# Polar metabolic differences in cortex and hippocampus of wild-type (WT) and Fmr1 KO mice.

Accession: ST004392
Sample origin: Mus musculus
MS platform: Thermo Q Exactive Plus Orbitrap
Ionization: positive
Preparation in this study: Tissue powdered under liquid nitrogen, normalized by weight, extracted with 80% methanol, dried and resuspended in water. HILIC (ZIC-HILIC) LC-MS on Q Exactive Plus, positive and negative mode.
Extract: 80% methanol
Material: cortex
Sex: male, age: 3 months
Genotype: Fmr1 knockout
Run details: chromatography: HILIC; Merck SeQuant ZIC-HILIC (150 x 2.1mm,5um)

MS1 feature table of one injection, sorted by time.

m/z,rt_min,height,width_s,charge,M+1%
175.131,5.40,6.8e4,11,-,-
652.299,5.42,1.5e5,7,-,-
688.155,5.45,2.3e5,59,-,-
204.146,5.45,2.2e5,10,-,-
143.154,5.45,1.3e5,31,-,-
156.158,5.45,1.2e5,10,-,-
115.087,5.45,1.2e5,6,-,-
443.082,5.45,9.1e4,6,-,-
407.238,5.45,6.5e4,13,-,-
241.079,5.47,3.4e5,21,-,-
416.177,5.47,2.0e5,14,-,-
140.011,5.47,8.2e4,9,-,-
245.150,5.47,5.9e4,9,-,-
144.982,5.49,5.0e5,7,-,-
204.150,5.49,3.7e5,13,-,-
204.142,5.49,3.6e5,7,-,-
204.102,5.49,2.6e5,14,-,-
204.220,5.49,1.3e5,13,-,-
239.149,5.49,1.1e5,59,-,-
159.149,5.49,9.1e4,21,-,-
119.093,5.49,6.9e4,7,-,-
204.107,5.52,3.8e5,16,-,-
163.079,5.54,2.3e5,23,-,-
186.113,5.54,1.8e5,23,-,-
581.131,5.54,8.0e4,11,-,-
107.071,5.54,7.5e4,10,-,-
714.328,5.59,2.6e5,11,-,-
121.072,5.59,1.3e5,16,-,-
117.102,5.59,6.8e4,26,-,-
279.093,5.61,4.3e5,9,-,-
118.081,5.61,3.6e5,30,-,-
172.112,5.61,2.6e5,10,-,-
115.087,5.61,1.7e5,7,-,-
430.156,5.61,1.4e5,14,-,-
186.087,5.61,1.2e5,19,-,-
86.032,5.61,1.1e5,16,-,-
183.074,5.61,8.7e4,11,-,-
243.185,5.61,8.5e4,20,-,-
76.076,5.64,2.9e5,24,-,-
321.202,5.64,2.0e5,19,-,-
113.060,5.64,7.1e4,10,-,-
119.035,5.66,6.2e5,7,-,-
328.136,5.66,4.3e5,30,-,-
681.857,5.66,3.5e5,13,-,-
509.160,5.66,1.9e5,17,-,-
213.159,5.66,1.1e5,11,-,-
118.099,5.66,8.7e4,19,-,-
601.334,5.66,7.1e4,11,-,-
219.174,5.66,6.4e4,20,-,-
120.090,5.68,3.0e5,6,-,-
652.256,5.68,2.9e5,9,-,-
382.146,5.68,2.5e5,29,-,-
188.092,5.68,1.5e5,21,-,-
233.113,5.68,1.4e5,11,-,-
106.087,5.68,1.3e5,17,-,-
168.077,5.68,9.6e4,20,-,-
118.083,5.71,6.2e5,24,-,-
118.078,5.71,2.3e5,17,-,-
275.160,5.71,1.8e5,26,-,-
313.052,5.71,1.5e5,10,-,-
357.187,5.71,1.4e5,24,-,-
162.072,5.71,1.0e5,24,-,-
280.162,5.71,1.0e5,20,-,-
359.239,5.71,9.6e4,21,-,-
137.062,5.73,6.2e5,11,-,-
270.085,5.73,3.0e5,19,-,-
749.942,5.73,2.9e5,14,-,-
136.994,5.73,2.5e5,11,-,-
152.057,5.73,2.5e5,16,-,-
118.100,5.73,2.4e5,13,-,-
202.071,5.73,2.1e5,11,-,-
372.151,5.73,2.1e5,27,-,-
137.032,5.73,2.0e5,9,-,-
110.072,5.73,1.5e5,26,-,-
118.095,5.73,1.2e5,13,-,-
293.074,5.73,7.9e4,11,-,-
184.064,5.75,3.9e5,14,-,-
137.056,5.75,3.2e5,13,-,-
94.040,5.75,2.6e5,19,-,-
239.106,5.75,2.5e5,13,-,-
567.136,5.75,1.8e5,16,-,-
400.182,5.75,8.5e4,7,-,-
215.154,5.78,5.4e5,6,-,-
682.041,5.78,3.8e5,14,-,-
309.041,5.78,3.0e5,39,-,-
342.177,5.78,2.8e5,19,-,-
120.019,5.78,1.4e5,16,-,-
86.098,5.78,1.1e5,11,-,-
277.199,5.78,8.6e4,11,-,-
652.474,5.80,3.4e5,13,-,-
576.127,5.80,2.6e5,27,-,-
359.103,5.80,2.1e5,14,-,-
443.152,5.80,1.6e5,14,-,-
174.112,5.80,1.6e5,19,-,-
151.057,5.80,1.3e5,19,-,-
368.192,5.80,1.2e5,26,-,-
213.094,5.80,1.1e5,81,-,-
205.086,5.80,1.1e5,32,-,-
123.058,5.80,1.0e5,13,-,-
393.168,5.80,1.0e5,31,-,-
136.037,5.80,9.8e4,9,-,-
439.193,5.80,8.9e4,16,-,-
830.165,5.83,3.8e5,7,-,-
174.076,5.83,1.9e5,16,-,-
81.045,5.83,1.5e5,37,-,-
373.061,5.83,1.3e5,20,-,-
105.056,5.83,1.2e5,19,-,-
292.102,5.83,1.2e5,21,-,-
348.169,5.83,1.0e5,16,-,-
161.096,5.83,9.1e4,10,-,-
279.101,5.83,8.4e4,20,-,-
307.053,5.83,7.9e4,33,-,-
137.030,5.85,5.2e5,7,-,-
137.035,5.85,4.4e5,20,-,-
652.343,5.85,4.3e5,16,-,-
137.058,5.85,3.9e5,11,-,-
118.065,5.85,3.1e5,7,-,-
235.165,5.85,2.8e5,14,-,-
137.097,5.85,2.5e5,19,-,-
118.073,5.85,2.2e5,4,-,-
118.096,5.85,1.5e5,13,-,-
545.154,5.85,1.4e5,11,-,-
134.118,5.85,1.1e5,29,-,-
175.071,5.87,5.2e5,20,-,-
137.063,5.87,4.4e5,6,-,-
778.218,5.87,2.4e5,23,-,-
124.059,5.87,2.3e5,71,-,-
137.060,5.87,1.9e5,33,-,-
843.460,5.87,1.8e5,11,-,-
118.101,5.87,1.7e5,9,-,-
151.058,5.87,1.3e5,9,-,-
106.049,5.87,1.2e5,17,-,-
327.141,5.87,1.1e5,26,-,-
156.042,5.90,4.9e5,7,-,-
258.108,5.90,4.6e5,17,-,-
652.386,5.90,3.3e5,16,-,-
542.329,5.90,1.8e5,19,-,-
137.070,5.90,1.5e5,16,-,-
843.794,5.90,1.2e5,40,-,-
239.149,5.90,1.2e5,62,-,-
126.066,5.92,5.0e5,19,-,-
118.083,5.92,5.0e5,7,-,-
502.157,5.92,2.4e5,34,-,-
87.027,5.92,2.1e5,17,-,-
830.234,5.92,1.8e5,19,-,-
72.045,5.92,8.4e4,10,-,-
172.133,5.92,6.3e4,14,-,-
146.060,5.95,6.6e5,17,-,-
118.065,5.95,4.4e5,16,-,-
159.092,5.95,3.5e5,17,-,-
144.081,5.95,3.0e5,22,-,-
132.081,5.95,2.0e5,24,-,-
313.052,5.95,1.8e5,10,-,-
778.029,5.95,1.5e5,9,-,-
292.066,5.95,9.3e4,34,-,-
479.149,5.97,3.2e5,24,-,-
778.405,5.97,2.9e5,13,-,-
829.966,5.97,2.7e5,14,-,-
107.071,5.97,7.9e4,20,-,-
117.102,5.97,7.5e4,22,-,-
171.076,5.99,5.3e5,22,-,-
294.181,5.99,2.8e5,23,-,-
94.066,5.99,2.0e5,36,-,-
193.134,5.99,1.0e5,49,-,-
129.066,6.02,6.4e5,23,-,-
83.061,6.02,2.7e5,42,-,-
322.187,6.02,1.6e5,23,-,-
143.082,6.02,1.5e5,26,-,-
120.102,6.02,7.0e4,24,-,-
184.060,6.04,4.5e5,33,-,-
147.076,6.04,2.6e5,20,-,-
732.442,6.04,1.8e5,10,-,-
178.086,6.04,1.4e5,24,-,-
227.043,6.04,1.0e5,14,-,-
714.420,6.04,1.0e5,10,-,-
246.079,6.04,9.8e4,24,-,-
284.160,6.04,9.1e4,19,-,-
266.102,6.04,7.6e4,13,-,-
534.155,6.07,5.6e5,13,1,19
131.053,6.07,4.1e5,29,-,-
416.373,6.07,3.3e5,178,-,-
234.145,6.07,2.7e5,14,-,-
714.469,6.07,1.6e5,13,-,-
227.079,6.07,1.5e5,13,-,-
246.108,6.07,1.1e5,20,-,-
101.071,6.07,9.9e4,16,-,-
187.071,6.07,9.6e4,16,-,-
280.162,6.07,9.4e4,53,-,-
144.982,6.09,7.1e5,6,-,-
119.086,6.09,5.2e5,54,-,-
104.107,6.09,4.0e5,7,-,-
96.081,6.09,3.7e5,214,-,-
367.143,6.09,3.6e5,26,1,18
166.086,6.09,3.5e5,29,-,-
210.196,6.09,3.3e5,165,-,-
146.980,6.09,2.7e5,13,-,-
162.022,6.09,1.9e5,23,-,-
682.086,6.09,1.7e5,14,-,-
778.154,6.09,1.2e5,13,-,-
889.032,6.09,9.2e4,13,-,-
324.217,6.09,7.5e4,16,-,-
652.212,6.11,2.4e5,6,-,-
176.038,6.11,2.0e5,17,-,-
138.060,6.11,2.0e5,17,-,-
112.046,6.11,1.6e5,13,-,-
227.064,6.11,1.3e5,9,-,-
365.127,6.11,1.1e5,16,-,-
194.102,6.11,1.1e5,35,-,-
957.650,6.11,9.0e4,16,-,-
192.087,6.11,8.4e4,13,-,-
205.082,6.14,2.2e5,22,-,-
111.044,6.14,1.1e5,40,-,-
114.092,6.16,6.0e5,190,-,-
179.048,6.16,4.6e5,29,-,-
148.060,6.16,3.9e5,20,-,-
225.131,6.16,3.0e5,66,-,-
509.160,6.16,2.2e5,17,-,-
652.256,6.16,9.0e4,10,-,-
128.107,6.16,7.2e4,13,-,-
112.047,6.19,3.2e5,14,-,-
187.079,6.19,1.0e5,32,-,-
150.077,6.21,5.2e5,22,-,-
276.196,6.21,3.2e5,91,-,-
106.050,6.21,2.9e5,19,-,-
714.374,6.21,1.7e5,14,-,-
267.155,6.21,1.6e5,29,-,-
119.016,6.21,1.4e5,14,-,-
100.051,6.21,7.6e4,9,-,-
244.106,6.21,7.3e4,10,-,-
284.961,6.21,7.0e4,30,-,-
113.048,6.23,4.9e5,20,-,-
95.024,6.23,4.4e5,19,-,-
239.139,6.23,4.3e5,92,-,-
205.118,6.23,2.9e5,22,-,-
199.063,6.23,2.2e5,19,-,-
185.165,6.23,1.6e5,32,-,-
245.090,6.23,1.6e5,16,-,-
357.151,6.23,1.4e5,23,-,-
428.275,6.23,1.1e5,22,-,-
218.113,6.23,1.0e5,20,-,-
204.134,6.23,8.5e4,19,-,-
194.085,6.26,2.9e5,82,-,-
232.118,6.26,1.5e5,35,-,-
348.067,6.26,1.4e5,20,-,-
132.089,6.26,1.1e5,36,-,-
230.102,6.26,9.2e4,19,-,-
161.096,6.26,8.1e4,23,-,-
121.040,6.26,7.0e4,10,-,-
175.131,6.26,5.4e4,7,-,-
134.081,6.28,6.7e5,19,-,-
144.982,6.28,6.3e5,6,-,-
194.117,6.28,5.1e5,144,-,-
141.139,6.28,3.0e5,133,-,-
162.112,6.28,2.7e5,6,-,-
146.980,6.28,2.6e5,12,-,-
232.094,6.28,2.5e5,17,-,-
183.186,6.28,2.4e5,7,-,-
167.154,6.28,2.0e5,7,-,-
269.211,6.28,1.2e5,53,-,-
115.070,6.28,1.2e5,66,-,-
159.076,6.28,1.1e5,10,-,-
112.039,6.28,1.1e5,12,-,-
171.138,6.28,9.5e4,43,-,-
295.129,6.28,8.1e4,17,-,-
89.071,6.28,6.1e4,17,-,-
222.097,6.31,5.4e5,40,-,-
455.180,6.31,2.5e5,26,-,-
356.999,6.31,1.1e5,13,-,-
125.107,6.31,8.8e4,25,-,-
286.958,6.31,7.7e4,17,-,-
188.128,6.33,5.5e5,20,-,-
160.060,6.33,2.0e5,22,-,-
265.014,6.33,1.8e5,16,-,-
205.090,6.33,1.7e5,36,-,-
191.103,6.33,1.3e5,27,-,-
212.087,6.33,1.1e5,23,-,-
316.102,6.33,1.0e5,19,-,-
304.115,6.33,9.0e4,9,-,-
334.113,6.33,6.8e4,19,-,-
209.018,6.35,7.2e5,23,-,-
111.056,6.35,4.8e5,19,-,-
187.108,6.35,3.7e5,25,-,-
352.123,6.35,1.7e5,17,-,-
261.144,6.35,1.5e5,30,-,-
286.996,6.35,9.5e4,13,-,-
213.160,6.35,9.2e4,33,-,-
229.118,6.35,7.4e4,16,-,-
120.066,6.35,7.3e4,19,-,-
439.101,6.35,5.9e4,14,-,-
232.170,6.35,5.8e4,13,-,-
74.024,6.38,3.0e5,17,-,-
170.970,6.38,2.6e5,23,-,-
188.092,6.38,1.4e5,26,-,-
119.086,6.40,5.1e5,12,-,-
196.097,6.40,1.6e5,26,-,-
231.000,6.40,1.3e5,30,-,-
787.166,6.40,1.2e5,23,-,-
270.145,6.40,1.1e5,42,-,-
480.256,6.40,9.5e4,13,-,-
245.076,6.40,9.0e4,14,-,-
83.050,6.40,6.8e4,26,-,-
220.118,6.40,6.6e4,6,-,-
128.107,6.40,5.9e4,16,-,-
240.142,6.40,5.9e4,12,-,-
288.203,6.43,5.8e5,35,1,18
96.045,6.43,1.9e5,43,-,-
940.981,6.43,1.2e5,7,-,-
277.199,6.43,9.9e4,29,-,-
688.893,6.43,9.2e4,13,-,-
203.103,6.43,7.2e4,19,-,-
253.082,6.45,3.0e5,26,-,-
194.048,6.45,2.4e5,45,-,-
902.844,6.47,2.5e5,16,-,-
129.102,6.50,4.9e5,36,-,-
246.094,6.50,4.9e5,19,-,-
217.068,6.50,4.8e5,13,-,-
267.059,6.50,4.7e5,14,-,-
260.197,6.50,4.3e5,19,1,14
217.155,6.50,3.4e5,22,-,-
168.066,6.50,2.7e5,38,-,-
902.756,6.50,2.5e5,6,-,-
109.076,6.50,1.6e5,46,-,-
171.090,6.50,9.2e4,14,-,-
262.069,6.50,8.4e4,14,-,-
120.090,6.50,7.8e4,17,-,-
126.055,6.52,4.8e5,29,-,-
217.118,6.52,1.6e5,26,-,-
89.060,6.52,7.4e4,19,-,-
142.086,6.52,6.5e4,10,-,-
117.102,6.52,5.9e4,12,-,-
260.053,6.55,3.0e5,17,-,-
176.128,6.55,2.8e5,26,-,-
118.091,6.55,1.7e5,25,-,-
227.114,6.55,1.3e5,27,-,-
212.106,6.55,1.0e5,9,-,-
216.123,6.55,8.2e4,13,-,-
158.045,6.57,6.5e5,19,-,-
257.074,6.57,3.8e5,16,-,-
310.176,6.57,3.2e5,39,-,-
786.164,6.57,3.2e5,32,-,-
457.111,6.57,1.8e5,25,-,-
197.053,6.60,2.7e5,17,-,-
162.050,6.60,1.8e5,13,-,-
118.082,6.60,1.5e5,22,-,-
88.040,6.60,1.4e5,20,-,-
681.950,6.60,1.0e5,13,-,-
156.077,6.60,8.2e4,22,-,-
273.048,6.62,1.8e5,14,-,-
689.202,6.62,1.6e5,12,-,-
81.045,6.62,1.4e5,36,-,-
214.099,6.62,1.3e5,76,-,-
133.061,6.62,1.2e5,20,-,-
188.054,6.62,1.1e5,17,-,-
127.050,6.64,3.4e5,17,-,-
240.109,6.64,2.1e5,30,-,-
118.083,6.64,1.3e5,9,-,-
652.387,6.64,1.3e5,16,-,-
175.023,6.64,1.1e5,17,-,-
120.091,6.64,8.6e4,7,-,-
166.086,6.67,3.6e5,25,-,-
652.300,6.67,2.2e5,17,-,-
153.041,6.67,1.8e5,16,-,-
625.164,6.67,1.6e5,13,-,-
417.376,6.67,1.3e5,30,-,-
72.083,6.67,1.1e5,12,-,-
437.175,6.67,9.8e4,25,-,-
192.123,6.67,7.5e4,10,-,-
116.066,6.69,5.2e5,14,-,-
279.093,6.69,2.8e5,9,-,-
750.040,6.69,1.4e5,12,-,-
144.102,6.69,1.3e5,19,-,-
113.060,6.69,9.0e4,32,-,-
128.954,6.69,8.8e4,22,-,-
119.086,6.72,5.9e5,20,-,-
940.983,6.72,2.4e5,17,-,-
114.111,6.72,2.2e5,81,-,-
203.139,6.76,6.1e5,45,-,-
189.073,6.76,5.9e5,22,-,-
90.092,6.76,5.2e5,19,-,-
136.022,6.76,4.7e5,409,-,-
605.146,6.76,1.4e5,14,-,-
152.050,6.76,8.4e4,7,-,-
625.289,6.79,2.4e5,10,-,-
328.062,6.79,2.0e5,20,-,-
517.168,6.79,1.8e5,16,-,-
830.536,6.79,1.1e5,17,-,-
215.139,6.81,3.0e5,33,-,-
135.030,6.81,2.6e5,19,-,-
75.100,6.81,2.0e5,178,-,-
810.132,6.81,1.0e5,24,-,-
212.212,6.81,9.4e4,48,-,-
189.123,6.84,6.9e5,23,-,-
129.139,6.84,2.3e5,43,-,-
625.120,6.84,2.2e5,9,-,-
567.190,6.84,1.3e5,10,-,-
116.058,6.86,3.9e5,12,-,-
116.064,6.86,3.3e5,19,-,-
290.160,6.86,1.9e5,27,-,-
174.039,6.86,1.4e5,29,-,-
211.105,6.86,1.3e5,14,-,-
